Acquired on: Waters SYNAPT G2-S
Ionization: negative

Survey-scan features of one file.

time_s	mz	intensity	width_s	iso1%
29	261.847	2.3e2	13	-
29	802.708	2.3e2	5	-
29	184.950	2.1e2	8	-
29	210.950	2.0e2	9	-
29	806.702	1.8e2	4	-
29	242.873	1.7e2	4	-
30	650.865	5.5e2	16	-
30	341.868	3.8e2	26	-
30	113.990	3.7e2	21	-
30	196.906	3.7e2	14	-
30	580.836	3.4e2	10	-
30	352.917	3.2e2	19	-
30	390.834	3.1e2	23	-
30	256.910	2.9e2	15	-
30	460.872	2.8e2	17	-
30	628.788	2.8e2	15	-
31	308.893	3.9e2	9	-
31	328.902	3.9e2	11	-
31	660.860	2.9e2	11	-
31	465.845	2.7e2	10	-
31	530.760	2.5e2	10	-
31	647.721	2.4e2	8	-
31	365.888	2.2e2	9	-
31	566.775	2.2e2	4	-
32	666.735	4.2e2	10	-
32	476.845	3.8e2	8	-
32	710.734	3.6e2	8	-
32	718.748	3.2e2	23	-
32	738.798	2.4e2	10	-
32	291.883	1.7e2	8	-
33	476.838	5.6e2	9	-
33	195.905	5.3e2	18	-
33	322.905	3.9e2	11	-
33	598.849	3.6e2	12	-
33	660.819	2.3e2	11	-
33	385.939	2.1e2	13	-
35	670.810	5.1e2	16	-
35	498.790	3.7e2	20	-
35	467.850	3.3e2	19	-
35	648.759	2.6e2	10	-
35	290.883	2.6e2	10	-
35	317.879	2.4e2	11	-
35	158.893	2.3e2	26	-
35	432.837	2.2e2	11	-
35	236.871	2.2e2	12	-
35	792.692	2.1e2	7	-
35	417.844	2.0e2	18	-
35	222.901	2.0e2	9	-
36	596.808	4.8e2	8	-
36	152.915	4.8e2	9	-
36	490.808	3.7e2	12	-
36	596.846	3.3e2	24	-
36	556.821	2.8e2	29	-
36	497.818	2.6e2	20	-
36	227.878	2.6e2	9	-
36	628.779	2.2e2	9	-
37	722.830	3.5e2	15	-
37	544.832	3.1e2	7	-
37	158.979	2.9e2	13	-
37	398.900	2.5e2	10	-
37	329.872	2.1e2	13	-
37	696.763	2.0e2	8	-
37	395.890	1.7e2	9	-
38	526.810	1.7e2	9	-
38	182.955	1.7e2	8	-
39	239.871	2.6e2	7	-
39	504.862	1.8e2	16	-
40	261.847	5.8e2	10	-
40	240.929	5.2e2	17	-
40	234.869	3.3e2	16	-
40	370.888	3.3e2	12	-
41	300.903	6.2e2	8	-
41	296.890	6.1e2	4	-
41	166.925	5.8e2	10	-
41	368.889	4.9e2	17	-
41	288.858	4.7e2	4	-
41	182.881	4.6e2	6	-
41	224.847	4.5e2	4	-
41	229.874	4.5e2	7	-
41	120.938	4.4e2	5	-
41	378.810	4.3e2	7	-
41	290.872	3.9e2	4	-
41	310.856	3.2e2	7	-
41	132.868	3.0e2	23	-
42	230.881	7.2e2	9	-
42	119.947	7.0e2	5	-
42	264.853	5.3e2	9	-
42	230.900	5.2e2	7	-
42	168.864	4.7e2	9	-
42	308.916	3.1e2	11	-
42	201.880	2.8e2	4	-
42	134.865	2.5e2	7	-
42	136.910	2.0e2	10	-
43	129.976	6.1e2	7	-
43	104.954	6.0e2	14	-
43	232.915	4.2e2	12	-
43	185.885	3.9e2	9	-
43	364.877	3.4e2	4	-
43	576.830	3.2e2	12	-
43	524.809	2.9e2	14	-
